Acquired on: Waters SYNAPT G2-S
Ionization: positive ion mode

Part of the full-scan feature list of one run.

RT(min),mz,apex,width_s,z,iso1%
1.02,150.971,6.5e2,32,-,-
1.08,168.981,1.6e3,20,-,-
1.08,213.123,1.1e3,25,-,-
1.08,261.094,1.0e3,28,-,-
1.08,309.057,8.7e2,16,-,-
1.08,123.092,7.9e2,21,-,-
1.08,177.066,6.9e2,28,-,-
1.16,194.117,1.4e3,16,-,-
1.16,284.074,1.2e3,28,-,-
1.16,167.081,1.1e3,25,-,-
1.16,288.051,8.1e2,23,-,-
1.16,233.053,7.9e2,28,-,-
1.16,115.055,3.5e2,32,-,-
1.22,265.025,1.5e3,16,-,-
1.22,215.972,5.1e2,28,-,-
1.22,253.067,4.9e2,23,-,-
1.22,309.085,4.7e2,28,-,-
1.22,169.018,4.4e2,32,-,-
1.29,354.129,1.6e3,15,-,-
1.29,185.093,1.6e3,23,-,-
1.29,190.933,1.4e3,36,-,-
1.29,349.102,1.2e3,25,-,-
1.29,164.986,1.1e3,28,-,-
1.29,151.922,7.5e2,33,-,-
1.29,341.027,5.8e2,20,-,-
1.29,193.930,5.0e2,40,-,-
1.29,158.960,4.3e2,28,-,-
1.29,192.950,4.2e2,25,-,-
1.35,169.048,1.5e3,15,-,-
1.35,187.058,1.4e3,16,-,-
1.35,167.032,1.3e3,20,-,-
1.35,261.098,1.3e3,16,-,-
1.35,237.019,1.2e3,28,-,-
1.35,189.042,1.0e3,20,-,-
1.35,237.087,9.6e2,40,-,-
1.35,217.016,8.2e2,20,-,-
1.35,144.992,7.9e2,28,-,-
1.35,117.935,3.6e2,28,-,-
1.41,186.056,1.7e3,12,-,-
1.41,191.941,9.2e2,32,-,-
1.41,148.040,9.2e2,15,-,-
1.41,130.967,6.1e2,33,-,-
1.41,126.971,5.7e2,41,-,-
1.49,218.139,1.1e3,23,-,-
1.55,195.912,1.6e3,36,-,-
1.55,155.082,1.5e3,28,-,-
1.55,268.911,1.3e3,32,-,-
1.55,379.086,1.3e3,28,-,-
1.55,209.939,5.9e2,33,-,-
1.55,115.966,5.0e2,40,-,-
1.55,209.043,4.9e2,28,-,-
1.55,159.957,4.8e2,25,-,-
1.62,413.266,1.2e3,45,-,-
1.62,139.988,6.4e2,36,-,-
1.62,112.956,5.9e2,40,-,-
1.68,199.058,1.6e3,17,-,-
1.76,230.102,1.8e3,12,-,-
1.82,113.986,1.8e3,34,-,-
1.82,357.080,1.7e3,12,-,-
1.82,206.117,1.7e3,17,-,-
1.82,241.069,1.3e3,25,-,-
1.82,268.118,1.2e3,49,-,-
1.82,285.093,1.2e3,41,-,-
1.88,225.123,1.8e3,37,-,-
1.88,415.120,1.7e3,45,-,-
1.88,408.127,1.6e3,37,-,-
1.88,368.098,1.5e3,24,-,-
1.88,205.048,1.4e3,37,-,-
1.88,316.082,1.4e3,21,-,-
1.96,168.102,1.8e3,29,-,-
1.96,189.102,1.7e3,17,-,-
1.96,267.085,1.7e3,44,-,-
1.96,292.119,1.6e3,21,-,-
1.96,297.094,1.6e3,29,-,-
1.96,266.101,1.5e3,66,-,-
1.96,183.064,1.5e3,41,-,-
1.96,215.089,1.5e3,29,-,-
1.96,128.070,1.5e3,20,-,-
1.96,411.090,1.4e3,20,-,-
1.96,149.071,1.4e3,25,-,-
2.02,439.120,1.8e3,29,-,-
2.02,471.183,1.8e3,37,-,-
2.02,324.144,1.7e3,34,-,-
2.02,293.150,1.6e3,21,-,-
2.02,280.117,1.6e3,61,-,-
2.02,260.091,1.6e3,49,-,-
2.02,105.070,1.4e3,81,-,-
2.02,314.103,1.3e3,34,-,-
2.02,123.081,1.2e3,46,-,-
2.02,161.060,1.2e3,46,-,-
2.11,246.112,1.8e3,22,-,-
2.11,117.070,1.2e3,32,-,-
2.16,135.081,1.8e3,66,-,-
2.16,294.076,1.6e3,32,-,-
2.16,189.091,1.6e3,53,-,-
2.16,308.150,1.4e3,49,-,-
2.16,161.096,1.4e3,74,-,-
2.16,415.156,1.3e3,29,-,-
2.25,323.074,1.7e3,37,-,-
2.31,293.099,1.8e3,29,-,-
